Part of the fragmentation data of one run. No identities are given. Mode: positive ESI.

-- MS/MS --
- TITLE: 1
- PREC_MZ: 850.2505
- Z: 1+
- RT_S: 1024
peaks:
pic 73.0476 / 352
pic 86.0971 / 85
pic 91.0580 / 726
pic 125.0001 / 40
pic 149.0449 / 344
pic 167.0555 / 576
pic 184.0734 / 646
pic 221.0845 / 139
pic 225.0429 / 128
pic 239.0951 / 331
pic 262.2531 / 161
pic 285.0096 / 60
pic 290.2853 / 37
pic 299.0619 / 173
pic 344.9767 / 132
pic 355.0696 / 38
pic 359.0289 / 92
pic 418.9971 / 42
pic 460.9515 / 303
pic 475.0066 / 36
pic 478.9619 / 126
pic 637.0930 / 457
pic 653.1248 / 1000
pic 655.1046 / 58
pic 725.1655 / 111
pic 741.1985 / 69
pic 743.1755 / 55
pic 752.6046 / 139
pic 799.1836 / 60
pic 815.2144 / 221

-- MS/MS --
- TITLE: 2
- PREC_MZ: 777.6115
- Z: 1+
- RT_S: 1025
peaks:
pic 86.0970 / 110
pic 104.1074 / 44
pic 125.0000 / 50
pic 184.0734 / 1000
pic 636.5068 / 80
pic 777.6215 / 323

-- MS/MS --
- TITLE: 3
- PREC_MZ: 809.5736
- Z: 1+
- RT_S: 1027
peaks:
pic 60.0816 / 42
pic 86.0970 / 180
pic 87.1003 / 52
pic 125.0000 / 80
pic 184.0735 / 1000
pic 185.0770 / 317
pic 186.0778 / 223
pic 264.2686 / 197
pic 265.2720 / 157
pic 711.5964 / 152
pic 809.5795 / 492

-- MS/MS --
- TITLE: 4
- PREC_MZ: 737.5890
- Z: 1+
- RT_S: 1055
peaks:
pic 57.0703 / 32
pic 86.0970 / 89
pic 125.0000 / 55
pic 184.0734 / 1000
pic 185.0770 / 137
pic 596.5151 / 35
pic 737.5906 / 417

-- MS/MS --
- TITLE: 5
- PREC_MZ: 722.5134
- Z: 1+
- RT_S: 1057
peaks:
pic 55.0552 / 51
pic 57.0345 / 38
pic 60.0816 / 47
pic 67.0551 / 188
pic 69.0706 / 70
pic 79.0549 / 178
pic 81.0705 / 187
pic 83.0862 / 41
pic 86.0971 / 118
pic 91.0548 / 180
pic 93.0704 / 169
pic 95.0861 / 172
pic 97.0653 / 54
pic 105.0703 / 107
pic 107.0859 / 93
pic 109.1015 / 63
pic 117.0701 / 86
pic 119.0858 / 117
pic 121.1015 / 71
pic 125.0000 / 55
pic 129.0548 / 69
pic 129.0696 / 39
pic 131.0856 / 100
pic 133.1013 / 59
pic 145.1012 / 57
pic 184.0734 / 1000
pic 185.0770 / 261
pic 186.0779 / 123
pic 266.2842 / 130
pic 359.2579 / 424
pic 361.2735 / 59
pic 362.2453 / 67
pic 364.2610 / 425
pic 482.2679 / 68
pic 581.4924 / 151
pic 722.5228 / 811

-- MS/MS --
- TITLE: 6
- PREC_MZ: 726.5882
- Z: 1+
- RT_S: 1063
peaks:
pic 67.0551 / 35
pic 81.0707 / 33
pic 86.0973 / 62
pic 91.0584 / 39
pic 95.0861 / 31
pic 109.1014 / 31
pic 184.0734 / 665
pic 250.2537 / 113
pic 251.2579 / 40
pic 252.2675 / 40
pic 262.2529 / 638
pic 263.2564 / 751
pic 264.2667 / 520
pic 265.2732 / 235
pic 266.2777 / 42
pic 280.2653 / 38
pic 282.2787 / 119
pic 344.9765 / 37
pic 384.8972 / 36
pic 547.5274 / 106
pic 548.5341 / 273
pic 565.5428 / 39
pic 566.5442 / 153
pic 599.5005 / 55
pic 710.5853 / 1000
pic 723.8925 / 52

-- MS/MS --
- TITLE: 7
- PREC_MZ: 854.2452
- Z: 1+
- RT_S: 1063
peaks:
pic 73.0476 / 414
pic 91.0580 / 1000
pic 93.0551 / 56
pic 149.0444 / 81
pic 167.0557 / 158
pic 184.0735 / 202
pic 223.0637 / 229
pic 224.0640 / 72
pic 225.0438 / 225
pic 225.0625 / 71
pic 226.0441 / 58
pic 227.0416 / 60
pic 281.0515 / 73
pic 285.0095 / 492
pic 286.0102 / 167
pic 287.0072 / 187
pic 297.0823 / 126
pic 298.0825 / 66
pic 299.0599 / 396
pic 300.0624 / 145
pic 301.0598 / 152
pic 355.0691 / 190
pic 356.0707 / 93
pic 357.0677 / 120
pic 359.0291 / 234
pic 360.0292 / 135
pic 361.0261 / 160
pic 371.1013 / 769
pic 372.1016 / 381
pic 373.0997 / 563
pic 445.1198 / 368
pic 446.1203 / 268
pic 447.1185 / 468
pic 519.1400 / 75
pic 521.1369 / 122
pic 854.2454 / 466

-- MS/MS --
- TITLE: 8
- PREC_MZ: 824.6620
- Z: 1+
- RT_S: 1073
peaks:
pic 60.0817 / 34
pic 81.0706 / 47
pic 86.0971 / 142
pic 95.0861 / 47
pic 125.0001 / 67
pic 184.0734 / 1000
pic 185.0770 / 219
pic 186.0778 / 78
pic 250.2528 / 86
pic 252.2687 / 87
pic 262.2530 / 471
pic 264.2686 / 419
pic 280.2632 / 38
pic 282.2792 / 40
pic 644.5976 / 191
pic 662.6075 / 37
pic 806.6510 / 459

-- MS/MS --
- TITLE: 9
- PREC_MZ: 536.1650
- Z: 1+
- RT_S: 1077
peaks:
pic 73.0476 / 107
pic 91.0580 / 222
pic 149.0449 / 189
pic 167.0555 / 331
pic 221.0844 / 26
pic 223.0636 / 40
pic 225.0429 / 60
pic 239.0949 / 79
pic 281.0509 / 130
pic 299.0618 / 855
pic 344.9764 / 207
pic 359.0284 / 71
pic 415.0362 / 39
pic 503.1078 / 142
pic 519.1392 / 299
pic 536.1657 / 1000

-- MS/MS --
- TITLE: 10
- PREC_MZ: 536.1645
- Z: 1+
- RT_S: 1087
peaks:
pic 73.0476 / 100
pic 91.0579 / 177
pic 149.0449 / 144
pic 167.0555 / 282
pic 221.0856 / 30
pic 223.0641 / 39
pic 225.0439 / 58
pic 239.0945 / 52
pic 281.0503 / 109
pic 299.0617 / 767
pic 344.9763 / 190
pic 359.0283 / 58
pic 415.0374 / 46
pic 503.1075 / 125
pic 519.1385 / 286
pic 536.1655 / 1000

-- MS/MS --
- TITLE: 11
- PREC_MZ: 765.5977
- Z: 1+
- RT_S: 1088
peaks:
pic 57.0709 / 49
pic 60.0818 / 69
pic 86.0970 / 234
pic 87.1004 / 128
pic 125.0005 / 77
pic 184.0734 / 1000
pic 185.0770 / 543
pic 186.0778 / 746
pic 187.0809 / 260
pic 188.0838 / 62
pic 580.5354 / 132
pic 765.6015 / 998

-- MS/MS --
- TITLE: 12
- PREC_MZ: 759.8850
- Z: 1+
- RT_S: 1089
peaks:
pic 86.0970 / 136
pic 124.9999 / 60
pic 184.0733 / 1000

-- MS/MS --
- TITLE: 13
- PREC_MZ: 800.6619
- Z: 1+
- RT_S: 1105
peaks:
pic 67.0550 / 49
pic 81.0705 / 49
pic 86.0970 / 149
pic 91.0546 / 31
pic 93.0704 / 33
pic 95.0860 / 43
pic 107.0859 / 31
pic 125.0000 / 63
pic 184.0734 / 1000
pic 252.2680 / 40
pic 264.2686 / 146
pic 265.2717 / 130
pic 266.2762 / 46
pic 389.3045 / 47
pic 414.2768 / 55
pic 622.6030 / 41
pic 661.5547 / 33
pic 784.6571 / 155

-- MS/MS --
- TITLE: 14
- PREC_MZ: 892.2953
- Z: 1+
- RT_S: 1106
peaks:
pic 70.9627 / 88
pic 73.0476 / 467
pic 91.0580 / 973
pic 149.0449 / 151
pic 167.0555 / 324
pic 184.0739 / 41
pic 221.0848 / 54
pic 223.0638 / 108
pic 225.0427 / 220
pic 239.0949 / 160
pic 264.2694 / 48
pic 265.2729 / 36
pic 266.2843 / 45
pic 268.9781 / 67
pic 281.0504 / 116
pic 284.2948 / 128
pic 285.0097 / 732
pic 299.0618 / 740
pic 303.0202 / 55
pic 341.0197 / 52
pic 342.9980 / 58
pic 344.9763 / 87
pic 355.0699 / 1000
pic 359.0284 / 479
pic 371.1013 / 772
pic 373.0806 / 134
pic 418.9992 / 32
pic 429.0889 / 173
pic 445.1202 / 507
pic 503.1076 / 261
pic 519.1393 / 124
pic 550.5556 / 88
pic 568.5669 / 205
pic 577.1265 / 156
pic 815.2137 / 320
pic 892.2988 / 299

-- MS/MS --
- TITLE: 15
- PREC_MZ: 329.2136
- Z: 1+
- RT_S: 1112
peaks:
pic 55.0188 / 621
pic 73.0293 / 91
pic 89.0062 / 248
pic 115.0216 / 280
pic 143.0163 / 1000

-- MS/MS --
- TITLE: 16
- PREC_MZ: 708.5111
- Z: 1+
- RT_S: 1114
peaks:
pic 57.0701 / 34
pic 71.0728 / 52
pic 383.1408 / 56
pic 439.2035 / 300
pic 495.2660 / 843
pic 551.3279 / 151
pic 579.5375 / 34
pic 663.4534 / 256
pic 708.5099 / 1000

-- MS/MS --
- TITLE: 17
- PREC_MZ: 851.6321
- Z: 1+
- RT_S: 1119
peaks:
pic 86.0971 / 130
pic 125.0001 / 74
pic 184.0734 / 1000
pic 185.0771 / 111
pic 851.6368 / 460

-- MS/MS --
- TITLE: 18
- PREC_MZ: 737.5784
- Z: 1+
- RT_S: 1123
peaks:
pic 60.0816 / 37
pic 86.0970 / 134
pic 87.1002 / 31
pic 125.0001 / 55
pic 184.0734 / 1000
pic 185.0770 / 362
pic 186.0779 / 279
pic 187.0814 / 44
pic 737.5784 / 614

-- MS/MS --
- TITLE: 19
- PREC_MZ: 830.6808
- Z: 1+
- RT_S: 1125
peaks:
pic 60.0817 / 30
pic 86.0971 / 116
pic 125.0000 / 64
pic 184.0735 / 1000
pic 185.0768 / 109
pic 264.2681 / 38
pic 830.6856 / 376

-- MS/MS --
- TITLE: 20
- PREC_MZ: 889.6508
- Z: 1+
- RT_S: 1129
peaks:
pic 86.0970 / 145
pic 125.0000 / 67
pic 184.0734 / 1000
pic 185.0769 / 113
pic 889.6513 / 537

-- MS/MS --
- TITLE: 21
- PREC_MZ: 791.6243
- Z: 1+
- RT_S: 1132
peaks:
pic 60.0817 / 39
pic 86.0970 / 158
pic 87.1002 / 43
pic 125.0000 / 69
pic 184.0734 / 1000
pic 185.0769 / 329
pic 186.0777 / 234
pic 606.5535 / 105
pic 791.6276 / 505

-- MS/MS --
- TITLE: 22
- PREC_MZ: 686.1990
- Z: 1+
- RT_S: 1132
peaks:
pic 73.0476 / 263
pic 75.0445 / 23
pic 91.0580 / 559
pic 92.0566 / 38
pic 93.0548 / 43
pic 149.0449 / 94
pic 167.0555 / 165
pic 168.0556 / 26
pic 169.0519 / 30
pic 221.0843 / 47
pic 225.0427 / 139
pic 226.0429 / 41
pic 227.0416 / 43
pic 239.0951 / 125
pic 240.0955 / 36
pic 241.0922 / 43
pic 285.0092 / 92
pic 286.0103 / 35
pic 287.0072 / 54
pic 299.0618 / 67
pic 300.0627 / 28
pic 301.0600 / 40
pic 339.2890 / 34
pic 340.2930 / 65
pic 341.0168 / 25
pic 341.2975 / 27
pic 355.0700 / 32
pic 357.0688 / 45
pic 359.0283 / 172
pic 360.0288 / 95
pic 361.0262 / 198
pic 420.9944 / 40
pic 429.0891 / 42
pic 430.0897 / 28
pic 431.0871 / 99
pic 686.2022 / 1000

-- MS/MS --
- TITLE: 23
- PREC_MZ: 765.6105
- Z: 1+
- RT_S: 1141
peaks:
pic 60.0816 / 36
pic 86.0970 / 154
pic 87.1003 / 48
pic 125.0000 / 63
pic 184.0734 / 1000
pic 185.0769 / 344
pic 186.0777 / 280
pic 187.0810 / 37
pic 765.6102 / 570

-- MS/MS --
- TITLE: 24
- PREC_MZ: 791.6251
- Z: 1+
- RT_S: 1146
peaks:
pic 60.0816 / 37
pic 86.0970 / 149
pic 87.1002 / 38
pic 125.0000 / 67
pic 184.0734 / 1000
pic 185.0769 / 332
pic 186.0777 / 245
pic 606.5530 / 40
pic 791.6269 / 532

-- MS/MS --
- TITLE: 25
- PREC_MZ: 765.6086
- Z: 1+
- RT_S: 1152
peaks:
pic 81.0705 / 31
pic 86.0970 / 55
pic 95.0860 / 35
pic 184.0733 / 386
pic 185.0768 / 141
pic 186.0777 / 102
pic 252.2684 / 124
pic 253.2719 / 73
pic 264.2686 / 1000
pic 265.2719 / 650
pic 282.2789 / 94
pic 283.2823 / 64

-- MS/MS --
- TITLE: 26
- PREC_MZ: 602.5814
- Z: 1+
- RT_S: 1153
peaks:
pic 252.2686 / 112
pic 264.2686 / 1000
pic 282.2792 / 130
pic 584.5761 / 36
pic 602.5872 / 938

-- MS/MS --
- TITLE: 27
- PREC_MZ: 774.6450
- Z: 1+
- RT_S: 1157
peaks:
pic 86.0970 / 118
pic 124.9999 / 54
pic 184.0734 / 1000
pic 614.5989 / 48

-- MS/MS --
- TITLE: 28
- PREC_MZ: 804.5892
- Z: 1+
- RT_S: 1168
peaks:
pic 57.0344 / 46
pic 57.0708 / 57
pic 67.0550 / 311
pic 69.0343 / 51
pic 69.0707 / 101
pic 79.0549 / 290
pic 81.0705 / 271
pic 83.0861 / 73
pic 86.0970 / 45
pic 91.0547 / 259
pic 93.0704 / 284
pic 95.0497 / 51
pic 95.0860 / 218
pic 97.0653 / 63
pic 97.1016 / 48
pic 105.0703 / 166
pic 107.0859 / 144
pic 109.1015 / 84
pic 117.0701 / 102
pic 119.0857 / 152
pic 121.1014 / 99
pic 129.0700 / 50
pic 131.0856 / 130
pic 133.1013 / 86
pic 135.1168 / 54
pic 145.1011 / 82
pic 147.1167 / 45
pic 159.1168 / 52
pic 184.0733 / 371
pic 185.0770 / 76
pic 322.3467 / 230
pic 385.2736 / 460
pic 420.3236 / 527
pic 508.2824 / 100
pic 663.5707 / 161
pic 804.5880 / 1000

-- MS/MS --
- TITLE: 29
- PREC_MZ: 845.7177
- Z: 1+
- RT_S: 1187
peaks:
pic 60.0816 / 38
pic 86.0970 / 142
pic 87.1003 / 35
pic 125.0000 / 61
pic 184.0734 / 1000
pic 185.0770 / 287
pic 186.0779 / 199
pic 252.2684 / 73
pic 264.2686 / 370
pic 782.6504 / 150
pic 800.6592 / 40

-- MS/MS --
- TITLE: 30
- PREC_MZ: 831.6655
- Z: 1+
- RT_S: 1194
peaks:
pic 86.0970 / 120
pic 125.0001 / 58
pic 184.0734 / 1000
pic 185.0769 / 87
pic 285.2970 / 32
pic 667.6406 / 41
pic 668.6458 / 46
pic 669.6501 / 141
pic 831.6724 / 356

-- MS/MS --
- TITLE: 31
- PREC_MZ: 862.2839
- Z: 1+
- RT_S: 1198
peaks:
pic 184.0733 / 37
pic 237.0794 / 1000
pic 311.0984 / 40
pic 862.2892 / 161

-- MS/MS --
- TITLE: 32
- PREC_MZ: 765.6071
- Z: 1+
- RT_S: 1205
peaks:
pic 86.0972 / 168
pic 184.0735 / 1000
pic 185.0770 / 399
pic 186.0780 / 340
pic 187.0822 / 43
pic 624.5012 / 50
pic 723.8630 / 39
pic 765.6119 / 616

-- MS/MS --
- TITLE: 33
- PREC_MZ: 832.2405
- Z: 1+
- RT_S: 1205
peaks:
pic 61.0113 / 24
pic 73.0476 / 593
pic 75.0268 / 21
pic 86.0970 / 30
pic 91.0579 / 654
pic 149.0448 / 272
pic 167.0554 / 372
pic 184.0733 / 236
pic 185.0768 / 32
pic 221.0842 / 180
pic 225.0428 / 261
pic 227.0222 / 30
pic 239.0948 / 432
pic 268.9779 / 53
pic 281.0506 / 96
pic 283.0305 / 27
pic 285.0095 / 479
pic 299.0616 / 658
pic 303.0203 / 27
pic 324.9863 / 24
pic 341.0172 / 31
pic 342.9969 / 26
pic 344.9763 / 171
pic 355.0697 / 462
pic 359.0281 / 249
pic 373.0799 / 38
pic 400.9839 / 41
pic 415.0361 / 36
pic 418.9951 / 97
pic 429.0885 / 38
pic 503.1075 / 68
pic 577.1255 / 41
pic 815.2103 / 20
pic 832.2407 / 1000

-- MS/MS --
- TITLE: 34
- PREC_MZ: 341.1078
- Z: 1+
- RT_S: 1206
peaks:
pic 73.0476 / 501
pic 91.0580 / 1000
pic 324.9872 / 123

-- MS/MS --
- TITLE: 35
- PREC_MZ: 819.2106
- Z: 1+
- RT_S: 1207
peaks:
pic 60.0816 / 31
pic 86.0970 / 138
pic 87.1002 / 33
pic 91.0580 / 60
pic 95.0860 / 38
pic 124.9999 / 72
pic 184.0734 / 1000
pic 185.0770 / 252
pic 186.0779 / 138
pic 264.2688 / 58
pic 265.2721 / 77
pic 266.2750 / 44
pic 355.0708 / 33
pic 357.0678 / 51
pic 633.5822 / 58
pic 634.5847 / 86
pic 800.6794 / 91

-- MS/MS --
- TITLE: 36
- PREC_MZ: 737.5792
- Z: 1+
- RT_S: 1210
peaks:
pic 86.0972 / 152
pic 125.0003 / 36
pic 184.0733 / 1000
pic 185.0766 / 402
pic 186.0777 / 263
pic 366.2257 / 36
pic 380.8526 / 35
pic 737.5771 / 854

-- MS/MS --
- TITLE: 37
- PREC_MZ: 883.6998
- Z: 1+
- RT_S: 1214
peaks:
pic 86.0970 / 130
pic 125.0000 / 56
pic 184.0733 / 1000
pic 185.0767 / 131
pic 264.2690 / 140
pic 686.6154 / 46
pic 704.6281 / 37
pic 824.6965 / 33
pic 883.6978 / 548

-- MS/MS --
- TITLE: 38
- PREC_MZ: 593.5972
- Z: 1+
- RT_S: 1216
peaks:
pic 57.0708 / 72
pic 71.0862 / 67
pic 85.1016 / 30
pic 309.3268 / 124
pic 310.3104 / 717
pic 593.5941 / 1000

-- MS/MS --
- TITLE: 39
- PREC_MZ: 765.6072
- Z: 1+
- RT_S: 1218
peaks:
pic 57.0709 / 40
pic 70.9683 / 70
pic 70.9715 / 393
pic 86.0970 / 69
pic 87.1006 / 37
pic 184.0734 / 1000
pic 185.0769 / 350
pic 186.0775 / 236
pic 241.0878 / 35
pic 704.2075 / 35
pic 723.8132 / 35
pic 723.9183 / 36
pic 765.6126 / 488

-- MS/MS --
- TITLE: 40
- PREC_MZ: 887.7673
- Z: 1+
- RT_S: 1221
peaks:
pic 95.0862 / 44
pic 252.2686 / 244
pic 264.2686 / 1000
pic 282.2792 / 114
pic 648.6255 / 121
pic 666.6379 / 62
pic 810.6821 / 794
pic 828.6929 / 228

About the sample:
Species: Mus musculus
Mass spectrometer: Q Exactive
Preparation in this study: Mouse whole brain chloroform lipid extract diluted 3x; reverse phase LC, Q Exactive, positive electrospray, MS/MS with inclusion list at several collision energies.
Genotype: wild type
Method: reverse phase LC, Q Exactive, positive mode
Material: whole brain
Extract: chloroform lipid extract, 3x diluted
Project: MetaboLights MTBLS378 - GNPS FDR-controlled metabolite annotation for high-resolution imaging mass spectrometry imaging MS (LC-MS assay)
